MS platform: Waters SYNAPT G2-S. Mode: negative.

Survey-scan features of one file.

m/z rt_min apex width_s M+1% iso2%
151.1795 7.74 4.6e5 13 - -
288.1280 7.74 3.1e5 15 - -
360.1455 7.74 1.7e5 21 - -
343.0836 7.80 2.2e5 19 - -
651.0615 7.80 1.7e5 14 - -
383.9269 7.80 5.8e4 19 - -
807.1163 7.84 3.2e5 29 - -
284.1368 7.84 2.1e5 21 - -
350.9819 7.84 1.9e5 27 - -
359.0763 7.84 1.8e5 10 - -
373.0687 7.84 1.2e5 19 - -
771.0127 7.87 4.4e5 21 39 41
753.0296 7.87 2.3e5 14 - -
436.0280 7.87 2.2e5 21 - -
357.0777 7.87 2.1e5 19 - -
225.0069 7.87 1.3e5 23 - -
435.0395 7.87 1.2e5 17 - -
823.0882 7.87 1.1e5 23 - -
297.9597 7.87 9.9e4 29 - -
807.9420 7.87 6.4e4 12 - -
151.0337 7.87 5.0e4 19 - -
193.9677 7.87 4.9e4 8 - -
135.0449 7.87 4.1e4 14 - -
526.9964 7.91 4.7e5 14 - -
520.9894 7.91 4.5e5 23 29 -
839.0553 7.91 4.4e5 30 40 51
300.1271 7.91 4.3e5 26 - -
802.9493 7.91 4.0e5 21 48 -
733.0568 7.91 3.9e5 15 37 -
427.0810 7.91 3.8e5 14 - -
515.9895 7.91 3.6e5 19 - -
514.9965 7.91 3.5e5 17 - -
1003.0460 7.91 2.8e5 10 - -
511.9900 7.91 2.1e5 14 - -
302.9633 7.91 2.1e5 21 - -
739.0772 7.91 1.7e5 12 - -
613.0658 7.91 1.6e5 10 - -
618.9150 7.91 1.5e5 15 - -
441.0296 7.91 1.2e5 17 - -
1036.9868 7.91 1.1e5 12 - -
805.9469 7.91 9.0e4 15 - -
154.0265 7.91 8.7e4 12 - -
121.0294 7.91 8.5e4 23 - -
554.9371 7.91 8.1e4 14 - -
808.9704 7.91 7.3e4 19 - -
522.9991 7.94 1.7e5 10 - -
808.1189 7.94 1.3e5 25 - -
470.0838 7.94 9.0e4 23 - -
559.1248 7.94 9.0e4 13 - -
293.1045 7.94 8.0e4 17 - -
1021.0151 7.94 5.8e4 8 - -
251.0950 7.97 4.8e5 27 - -
250.1460 7.97 3.5e5 13 - -
538.9737 7.97 3.2e5 23 24 -
508.1260 7.97 1.8e5 29 - -
224.0047 7.97 1.2e5 55 - -
747.0372 7.97 8.7e4 12 - -
275.0039 7.97 7.4e4 27 - -
440.0439 7.97 7.1e4 19 - -
735.0730 7.97 6.7e4 17 - -
328.9318 8.01 3.2e5 29 - -
693.0128 8.01 1.2e5 23 - -
339.0577 8.01 1.1e5 17 - -
312.1677 8.01 8.8e4 25 - -
366.9477 8.01 6.7e4 21 - -
382.9205 8.04 4.0e5 34 - -
254.9948 8.04 2.6e5 31 - -
215.0394 8.04 2.4e5 33 - -
369.1004 8.04 2.1e5 23 - -
207.0107 8.04 1.4e5 34 - -
253.0142 8.04 9.9e4 46 - -
165.0918 8.04 8.7e4 19 - -
843.0588 8.04 8.3e4 19 - -
603.2281 8.04 8.2e4 19 - -
558.1217 8.04 8.2e4 29 - -
533.0102 8.04 6.1e4 11 - -
175.0380 8.04 5.6e4 21 - -
569.0858 8.09 1.3e5 11 - -
476.8888 8.09 1.3e5 25 - -
286.9667 8.09 9.7e4 23 - -
611.1201 8.09 9.5e4 15 - -
334.9581 8.09 8.9e4 19 - -
345.1648 8.09 8.7e4 27 - -
195.0641 8.09 8.0e4 17 - -
404.9069 8.09 5.5e4 17 - -
207.0694 8.12 4.7e5 25 11 -
825.0881 8.12 1.1e5 33 - -
381.2347 8.12 6.7e4 17 - -
473.1425 8.15 5.4e5 52 27 -
227.1269 8.15 3.2e5 23 - -
547.0149 8.15 1.4e5 17 - -
353.1945 8.15 7.8e4 21 - -
401.0401 8.15 7.3e4 17 - -
301.1192 8.15 7.1e4 25 - -
704.9923 8.15 6.5e4 18 - -
217.0396 8.15 5.6e4 21 - -
214.9997 8.15 3.5e4 16 - -
183.1029 8.19 3.3e5 10 - -
227.1298 8.19 2.9e5 19 - -
347.1839 8.19 2.9e5 61 - -
595.0573 8.19 2.7e5 19 - -
599.1353 8.19 1.8e5 21 - -
397.2215 8.19 1.2e5 82 - -
193.0910 8.19 7.3e4 28 - -
333.2057 8.22 5.0e5 8 - -
471.1108 8.22 4.1e5 78 26 -
179.0712 8.22 3.4e5 8 - -
607.0183 8.22 2.3e5 46 46 -
525.2800 8.22 1.5e5 36 34 -
225.0026 8.22 9.2e4 28 - -
564.1362 8.22 8.8e4 17 - -
301.1529 8.22 8.8e4 8 - -
505.0556 8.25 1.0e5 21 - -
825.1213 8.25 7.1e4 25 - -
547.1326 8.25 6.0e4 10 - -
409.0642 8.29 3.6e5 29 - -
581.1073 8.29 2.1e5 21 - -
356.1551 8.29 2.1e5 17 - -
562.0232 8.29 2.0e5 14 - -
579.0969 8.29 1.7e5 25 - -
304.0649 8.29 1.3e5 17 - -
589.2061 8.29 8.6e4 46 - -
317.1573 8.29 7.8e4 19 - -
376.9487 8.29 7.7e4 12 - -
178.9664 8.32 4.4e5 25 - -
331.0854 8.32 1.5e5 29 - -
253.0096 8.32 7.2e4 19 - -
462.9919 8.32 5.7e4 15 - -
337.0374 8.36 6.5e4 21 - -
482.9819 8.36 5.3e4 13 - -
134.9765 8.36 5.3e4 21 - -
200.9473 8.36 4.5e4 15 - -
363.0193 8.39 4.1e5 37 - -
337.0712 8.39 1.9e5 19 - -
410.0337 8.39 1.9e5 13 - -
410.0746 8.39 7.1e4 11 - -
500.2770 8.44 5.2e5 15 - -
338.1381 8.44 2.3e5 15 - -
328.1892 8.44 1.2e5 21 - -
364.0173 8.44 7.0e4 32 - -
204.0264 8.44 5.2e4 27 - -
196.8859 8.47 1.2e5 65 - -
347.0499 8.47 6.8e4 16 - -
367.0165 8.47 6.2e4 34 - -
339.9759 8.50 4.2e5 19 - -
247.0273 8.50 2.6e5 61 - -
417.2205 8.50 1.7e5 11 - -
285.0748 8.50 1.6e5 40 - -
191.0185 8.50 1.6e5 94 - -
576.0721 8.50 1.1e5 21 - -
269.0614 8.50 8.4e4 19 - -
227.1637 8.50 5.2e4 18 - -
201.1121 8.50 4.1e4 108 - -
460.9789 8.54 1.7e5 29 - -
365.0235 8.54 1.7e5 29 - -
149.0961 8.54 1.4e5 25 - -
152.8959 8.54 1.3e5 68 - -
282.9897 8.54 1.0e5 99 - -
431.0325 8.54 9.2e4 12 - -
265.1090 8.54 8.4e4 19 - -
180.9732 8.54 8.1e4 50 - -
287.2186 8.57 2.4e5 10 - -
378.0697 8.57 1.2e5 47 - -
229.1794 8.57 1.1e5 30 - -
403.1871 8.57 1.0e5 16 - -
206.9718 8.57 6.8e4 48 - -
332.9635 8.57 5.8e4 19 - -
314.1048 8.57 5.3e4 12 - -
180.9062 8.57 3.4e4 23 - -
524.2749 8.60 5.2e5 12 - -
313.2353 8.60 2.1e5 29 - -
435.1265 8.60 6.8e4 53 - -
588.2058 8.64 1.5e5 25 - -
384.1811 8.64 1.1e5 17 - -
474.1357 8.64 1.0e5 44 - -
172.0970 8.64 9.0e4 105 - -
340.9804 8.64 8.1e4 13 - -
337.0305 8.64 8.0e4 17 - -
302.1399 8.64 7.9e4 31 - -
293.1001 8.64 7.9e4 8 - -
291.0935 8.64 6.4e4 21 - -
315.0876 8.64 6.0e4 17 - -
559.1055 8.64 5.7e4 19 - -
549.1562 8.64 5.6e4 16 - -
283.9874 8.64 5.1e4 82 - -
629.0980 8.64 4.8e4 38 - -
531.1486 8.64 4.2e4 25 - -
213.0555 8.64 4.1e4 14 - -
186.1124 8.64 3.8e4 105 - -
575.0805 8.67 4.4e5 63 - -
571.1086 8.67 4.3e5 88 31 18
405.0460 8.67 3.7e5 92 - -
251.0376 8.67 2.5e5 21 16 -
303.1253 8.67 2.2e5 29 - -
591.0490 8.67 1.8e5 65 - -
293.0129 8.67 1.6e5 17 - -
334.1099 8.67 1.5e5 21 - -
441.2474 8.67 1.5e5 48 - -
401.0309 8.67 1.2e5 38 - -
586.1244 8.67 1.2e5 92 60 -
393.0519 8.67 1.1e5 34 - -
330.9598 8.67 1.1e5 23 - -
457.1659 8.67 1.0e5 29 - -
243.0307 8.67 9.9e4 23 - -
569.0958 8.67 9.7e4 38 - -
215.1642 8.67 9.3e4 12 - -
231.1048 8.67 9.3e4 15 - -
675.0031 8.67 8.6e4 29 - -
365.0155 8.67 8.5e4 25 - -
354.1703 8.67 8.2e4 26 - -
565.2599 8.67 7.7e4 25 - -
414.0279 8.67 7.0e4 21 - -
507.2201 8.67 7.0e4 31 - -
469.1209 8.67 6.6e4 15 - -
508.1026 8.67 6.5e4 54 - -
349.0757 8.67 5.5e4 16 - -
316.9878 8.67 5.5e4 14 - -
445.1350 8.67 4.7e4 38 - -
242.9829 8.67 3.8e4 31 - -
327.1058 8.71 2.7e5 86 24 -
283.1309 8.71 1.5e5 69 22 -
230.9846 8.71 1.5e5 36 - -
585.3228 8.71 9.8e4 9 - -
361.0734 8.71 9.7e4 13 - -
501.2765 8.71 9.7e4 15 - -
594.0438 8.71 9.5e4 42 - -
354.1779 8.71 9.5e4 18 - -
345.0975 8.71 6.7e4 19 - -
335.1838 8.71 6.6e4 55 - -
380.0621 8.71 5.4e4 13 - -
415.0352 8.71 5.1e4 14 - -
492.9783 8.71 4.9e4 13 - -
610.1440 8.71 4.8e4 25 - -
395.1736 8.71 4.2e4 13 - -
312.9877 8.71 4.1e4 17 - -
251.0937 8.74 1.4e5 31 - -
275.0050 8.74 1.1e5 38 - -
257.2096 8.74 1.0e5 42 - -
554.9826 8.74 9.8e4 48 - -
453.0641 8.74 8.8e4 15 - -
690.9964 8.74 7.9e4 27 - -
102.9481 8.74 7.2e4 69 - -
455.1399 8.74 7.0e4 53 - -
458.9805 8.74 5.5e4 15 - -
551.0790 8.74 5.0e4 32 - -
518.0842 8.74 5.0e4 19 - -
325.2668 8.74 4.9e4 46 - -
321.1368 8.74 4.8e4 76 - -
165.0905 8.74 4.7e4 19 - -
348.1846 8.74 4.4e4 63 - -
704.9963 8.74 4.4e4 17 - -
452.2749 8.74 4.3e4 15 - -
494.2379 8.74 4.0e4 17 - -
302.9622 8.74 4.0e4 15 - -
284.9912 8.74 3.6e4 13 - -
217.0153 8.74 3.5e4 21 - -
509.2305 8.74 3.5e4 9 - -
585.1229 8.78 3.8e5 98 - -
383.0453 8.78 3.8e5 9 28 -
330.1355 8.78 3.4e5 21 24 -
526.2871 8.78 3.2e5 11 36 -
459.1618 8.78 3.0e5 76 30 -
258.9906 8.78 2.3e5 92 - -
190.9273 8.78 2.2e5 65 - -
146.9379 8.78 2.2e5 69 - -
467.2372 8.78 1.2e5 54 - -
410.0639 8.78 1.1e5 70 - -
246.0500 8.78 1.0e5 27 - -
336.8571 8.78 1.0e5 38 - -
253.0166 8.78 9.4e4 40 - -
427.0268 8.78 9.0e4 78 - -
224.0010 8.78 9.0e4 115 - -
355.1989 8.78 7.7e4 36 - -
373.1301 8.78 7.3e4 23 - -
346.1621 8.78 7.1e4 17 - -
266.9845 8.78 7.0e4 30 - -
653.0076 8.78 6.6e4 48 - -
625.0160 8.78 5.9e4 13 - -
641.0411 8.78 5.9e4 25 - -
315.1532 8.78 5.3e4 11 - -
659.0538 8.78 5.3e4 21 - -
476.2719 8.78 5.2e4 11 - -
240.9089 8.78 5.0e4 48 - -
320.8842 8.78 4.7e4 32 - -
324.0008 8.78 4.5e4 27 - -
497.2673 8.78 3.8e4 46 - -
187.0964 8.78 3.5e4 49 - -
195.0495 8.78 3.4e4 19 - -
278.1104 8.78 3.4e4 11 - -
702.2718 8.82 4.1e5 38 39 16
209.0836 8.82 2.1e5 38 - -
285.2040 8.82 1.5e5 8 - -
269.0580 8.82 1.4e5 61 - -
364.0897 8.82 1.1e5 71 - -
287.0577 8.82 1.0e5 18 - -
317.1476 8.82 8.4e4 21 - -
279.1212 8.82 7.3e4 34 - -
241.1784 8.82 6.2e4 50 - -
390.9679 8.82 6.0e4 9 - -
221.0866 8.82 5.9e4 42 - -
311.0493 8.82 5.5e4 17 - -
307.1960 8.82 5.2e4 19 - -
194.9040 8.82 5.0e4 57 - -
379.2113 8.82 4.8e4 71 - -
213.0040 8.82 4.5e4 94 - -
495.2487 8.82 4.2e4 21 - -
310.8645 8.82 3.7e4 23 - -
593.0403 8.85 3.1e5 54 - -
174.9548 8.85 1.2e5 78 - -
325.0339 8.85 1.2e5 61 - -
661.0238 8.85 1.0e5 55 36 -
308.8715 8.85 9.9e4 34 - -
639.0357 8.85 9.4e4 44 - -
453.0557 8.85 8.4e4 12 - -
455.0288 8.85 5.8e4 19 - -
607.1066 8.85 5.7e4 23 - -
617.0428 8.85 5.5e4 19 - -
260.9909 8.85 5.2e4 29 - -
304.8829 8.89 2.0e5 23 - -
306.8792 8.89 2.0e5 23 - -
328.1821 8.89 1.8e5 36 - -
623.0774 8.89 9.2e4 53 - -
227.1069 8.89 8.3e4 8 - -
558.9725 8.89 7.6e4 13 - -
592.0507 8.89 5.5e4 45 - -
412.9883 8.89 5.2e4 12 - -
513.0773 8.89 4.9e4 14 - -
286.9766 8.89 4.8e4 28 - -
254.9851 8.89 4.4e4 33 - -
468.2402 8.89 4.1e4 32 - -
301.1092 8.92 2.2e5 38 - -
485.2744 8.92 1.1e5 40 35 -
172.9913 8.92 1.0e5 99 - -
439.2688 8.92 9.8e4 38 - -
539.3133 8.92 7.9e4 46 - -
555.3070 8.92 6.9e4 8 - -
676.9972 8.92 6.8e4 55 - -
305.1469 8.92 5.8e4 35 - -
398.9770 8.92 5.4e4 14 - -
319.0172 8.92 5.2e4 28 - -
461.1565 8.92 5.1e4 12 - -
354.9895 8.92 4.6e4 50 - -
523.2122 8.92 4.6e4 16 - -
346.9786 8.92 4.6e4 38 - -
694.9946 8.92 4.4e4 23 - -
611.0046 8.92 4.4e4 40 - -
356.9887 8.92 4.2e4 23 - -
235.0983 8.92 4.2e4 82 - -
193.0960 8.92 4.1e4 31 - -
596.0392 8.92 4.0e4 69 - -
507.9879 8.92 3.6e4 27 - -
370.9774 8.92 3.5e4 19 - -
634.0401 8.92 3.4e4 14 - -
291.0340 8.95 3.9e5 26 16 -
406.0575 8.95 2.4e5 59 - -
336.1245 8.95 2.0e5 26 - -
517.0858 8.95 1.8e5 48 - -
311.2209 8.95 1.5e5 24 - -
537.0632 8.95 1.4e5 84 32 -
563.0999 8.95 1.1e5 74 - -
415.1747 8.95 1.0e5 14 - -
386.9731 8.95 8.8e4 12 - -
410.1564 8.95 8.3e4 53 - -
568.9937 8.95 8.2e4 52 - -
482.9843 8.95 7.6e4 25 - -
494.9845 8.95 7.6e4 28 - -
253.0857 8.95 6.7e4 37 - -
342.9781 8.95 6.5e4 25 - -
438.9845 8.95 6.2e4 30 - -
187.0059 8.95 5.5e4 98 - -
337.1235 8.95 4.6e4 16 - -
665.0079 8.95 4.2e4 15 - -
309.2055 8.95 4.1e4 10 - -
724.2524 8.95 4.0e4 28 - -
402.9734 8.95 3.9e4 12 - -
349.0891 8.95 3.7e4 8 - -
371.2401 8.99 3.5e5 12 - -
229.0160 8.99 2.3e5 46 - -
460.9828 8.99 2.0e5 46 25 78
523.0475 8.99 1.6e5 90 28 -
652.3451 8.99 1.1e5 21 48 -
478.9953 8.99 9.4e4 65 - -
470.9836 8.99 8.8e4 38 - -
456.9803 8.99 8.6e4 27 - -
534.9896 8.99 6.2e4 21 - -
418.9795 8.99 6.0e4 34 - -
542.9800 8.99 5.9e4 51 - -
502.9797 8.99 5.7e4 21 - -
432.9898 8.99 5.5e4 19 - -
220.1024 8.99 5.3e4 32 - -
296.9797 8.99 5.1e4 13 - -
392.9772 8.99 4.8e4 23 - -
416.9891 8.99 4.6e4 16 - -
514.9715 8.99 4.5e4 31 - -
529.0892 8.99 3.9e4 17 - -
564.3252 9.02 4.2e5 6 - -
307.1573 9.02 2.9e5 42 18 -
504.3041 9.02 2.8e5 11 - -
588.3234 9.02 2.1e5 6 - -
325.2341 9.02 2.0e5 63 - -
